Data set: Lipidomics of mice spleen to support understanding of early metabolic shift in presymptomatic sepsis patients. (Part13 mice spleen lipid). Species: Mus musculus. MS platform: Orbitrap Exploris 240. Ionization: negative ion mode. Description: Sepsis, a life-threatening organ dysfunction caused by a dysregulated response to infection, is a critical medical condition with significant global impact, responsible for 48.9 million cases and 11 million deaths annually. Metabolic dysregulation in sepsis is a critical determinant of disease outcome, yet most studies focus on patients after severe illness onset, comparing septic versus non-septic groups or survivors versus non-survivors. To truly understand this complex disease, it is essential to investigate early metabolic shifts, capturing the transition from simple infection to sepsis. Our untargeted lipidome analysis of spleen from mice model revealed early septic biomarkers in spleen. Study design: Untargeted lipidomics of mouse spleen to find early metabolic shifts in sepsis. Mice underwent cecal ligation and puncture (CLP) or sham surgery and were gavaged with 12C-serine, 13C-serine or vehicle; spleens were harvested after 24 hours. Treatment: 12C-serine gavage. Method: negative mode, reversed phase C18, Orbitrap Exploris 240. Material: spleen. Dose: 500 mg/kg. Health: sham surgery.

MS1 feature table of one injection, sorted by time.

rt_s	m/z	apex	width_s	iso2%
438	231.932	2.2e5	11	-
438	879.215	1.2e5	11	-
439	984.467	1.2e5	9	-
439	1027.231	1.1e5	6	-
439	910.521	2.7e5	10	-
439	946.492	1.8e5	10	-
439	826.642	1.5e5	9	-
439	371.065	1.3e5	6	-
439	1028.233	1.2e5	6	52
439	297.047	1.2e5	10	-
440	1086.474	2.2e5	10	-
440	1154.463	1.6e5	12	-
440	941.543	1.3e5	7	-
440	962.534	4.1e5	11	22
440	843.549	2.9e5	15	-
440	491.359	2.5e5	15	-
440	1040.478	1.3e5	10	-
441	816.531	6.8e5	10	44
441	1024.504	4.7e5	11	-
441	830.494	4.5e5	10	16
441	803.195	3.4e5	9	65
441	878.522	3.1e5	10	17
441	892.464	2.9e5	10	-
441	877.215	1.8e5	12	-
441	1031.537	1.8e5	10	-
441	947.498	1.2e5	7	-
441	1018.492	1.2e5	10	-
441	978.508	1.1e5	13	-
441	1014.480	1.1e5	11	-
442	760.513	3.0e5	16	-
442	1085.476	1.6e5	11	-
442	522.195	1.5e5	13	-
442	972.492	1.3e5	8	-
442	884.518	2.5e5	10	-
442	958.523	2.0e5	9	-
442	940.539	1.8e5	10	-
442	960.453	1.2e5	8	-
442	1030.524	1.1e5	10	-
443	911.571	3.4e5	8	24
443	1017.485	2.3e5	8	-
444	812.581	1.1e5	9	-
444	493.242	5.0e5	77	-
444	1092.493	1.9e5	12	-
445	210.950	8.7e5	77	-
445	346.018	2.2e5	58	-
446	256.955	7.6e5	79	-
446	685.481	1.2e5	25	-
447	205.840	3.1e5	12	-
447	207.837	2.9e5	11	-
447	512.166	2.3e5	26	-
447	263.889	1.4e5	10	-
448	720.497	3.6e5	9	20
448	215.868	3.5e5	12	-
448	502.138	2.8e5	13	-
448	261.892	2.0e5	9	-
448	271.921	1.6e5	74	-
448	255.822	1.3e5	13	-
448	440.888	1.1e5	12	-
448	219.845	6.4e5	11	-
448	221.842	4.2e5	12	-
448	242.943	2.1e5	13	-
448	1050.520	1.7e5	12	-
448	257.819	1.3e5	12	-
448	209.834	1.1e5	13	-
449	869.565	1.2e5	14	-
450	492.108	2.0e5	8	98
450	308.908	1.5e5	14	-
450	920.562	6.5e5	11	-
450	616.224	1.4e5	6	-
450	372.901	1.2e5	8	-
451	842.547	2.8e5	10	-
451	815.504	1.2e5	5	-
451	958.054	1.2e5	4	-
451	937.545	1.1e5	9	-
452	922.076	7.9e5	6	-
452	892.172	2.3e5	6	-
452	982.088	2.1e5	5	-
452	969.085	1.7e5	3	54
452	882.153	1.4e5	5	-
452	1051.524	1.3e5	9	-
452	923.078	7.8e5	7	-
452	859.185	3.9e5	7	89
452	654.089	2.2e5	7	-
452	988.548	1.9e5	12	-
452	655.066	1.8e5	8	-
453	748.520	6.8e5	9	-
453	931.154	4.4e5	7	-
453	982.533	4.4e5	10	-
453	962.081	3.6e5	7	-
453	963.082	3.5e5	7	51
453	953.123	3.5e5	10	-
453	653.087	3.2e5	7	-
453	952.050	2.6e5	6	91
453	856.133	1.7e5	6	-
453	855.132	1.7e5	8	-
453	744.069	1.6e5	5	-
453	968.085	1.4e5	5	-
453	365.884	1.2e5	15	-
453	201.071	1.2e5	14	-
454	203.087	5.1e5	14	-
454	648.482	4.6e5	5	-
454	856.510	4.1e5	9	-
454	894.481	4.0e5	8	-
454	671.100	2.5e5	6	46
454	744.052	2.4e5	7	-
454	918.481	2.4e5	10	-
454	952.178	2.3e5	6	-
454	962.469	2.3e5	7	-
454	854.133	1.9e5	6	-
454	597.484	1.9e5	4	-
454	918.205	1.8e5	5	52
454	930.110	1.7e5	8	-
454	1007.146	1.3e5	7	-
454	1118.508	1.2e5	9	-
454	1004.523	1.2e5	5	-
454	580.495	7.1e5	7	-
454	893.156	5.7e5	7	69
454	921.565	3.8e5	10	-
454	570.465	2.4e5	6	32
454	853.134	2.2e5	7	-
454	937.105	2.0e5	8	-
454	900.498	1.7e5	10	-
454	880.153	1.7e5	7	-
454	803.104	1.5e5	7	-
455	832.510	5.4e5	8	-
455	955.121	3.8e5	7	-
455	734.534	2.7e5	7	28
455	772.527	2.0e5	9	-
455	203.074	1.9e5	13	-
455	950.495	1.1e5	12	-
455	786.528	2.0e5	11	-
455	984.532	1.1e5	14	-
455	936.537	1.1e5	18	-
456	895.484	2.3e5	8	-
456	955.451	1.9e5	8	-
456	820.553	1.6e5	14	-
456	791.532	1.4e5	9	-
456	208.977	1.3e5	14	-
457	685.150	3.1e5	7	-
457	887.529	1.8e5	11	-
457	994.491	1.6e5	12	-
457	878.124	1.4e5	5	-
457	933.520	6.0e5	10	-
457	687.149	2.0e5	7	-
457	948.490	1.4e5	9	-
457	877.121	1.3e5	4	-
457	968.176	1.2e5	7	-
457	1006.522	1.2e5	12	-
458	792.531	6.9e5	11	-
459	1000.505	5.9e5	11	22
459	757.191	5.3e5	7	67
459	860.518	2.8e5	10	-
459	993.486	2.4e5	9	-
459	834.566	2.2e5	9	-
459	954.508	1.9e5	11	-
459	916.539	1.7e5	11	44
459	795.532	1.4e5	10	-
459	967.173	1.2e5	9	-
459	938.534	4.8e5	11	19
459	819.550	4.2e5	10	-
459	505.051	4.1e5	6	30
459	1068.492	2.8e5	10	-
459	886.519	2.4e5	10	-
459	1007.536	2.4e5	8	-
459	686.152	1.9e5	10	-
459	742.540	1.5e5	6	-
459	858.117	1.1e5	6	-
460	593.122	7.3e5	8	-
460	829.193	5.4e5	6	46
460	445.084	3.6e5	7	25
460	1062.477	2.9e5	10	-
460	641.106	2.3e5	6	36
460	922.493	2.2e5	12	-
460	990.481	1.5e5	12	-
460	862.517	1.5e5	6	-
460	928.506	1.4e5	10	-
461	854.522	4.2e5	9	-
461	952.096	3.3e5	7	56
461	794.530	3.3e5	10	-
461	1130.463	1.8e5	10	-
461	373.045	1.2e5	8	-
461	835.570	1.1e5	8	-
461	820.188	7.2e5	7	63
461	900.120	2.7e5	6	-
461	1061.475	2.2e5	10	-
461	934.522	2.0e5	9	-
461	847.086	1.7e5	5	66
461	890.089	1.4e5	6	-
461	828.196	1.1e5	7	-
462	858.526	1.8e5	8	-
462	916.164	1.4e5	6	66
463	882.055	2.7e5	7	-
463	944.065	1.3e5	8	-
463	231.871	1.2e5	19	-
464	884.053	3.5e5	7	46
465	688.492	4.5e5	8	11
465	313.968	1.3e5	18	-
465	607.328	1.2e5	39	-
466	341.049	2.7e5	20	-
466	204.974	1.5e5	22	-
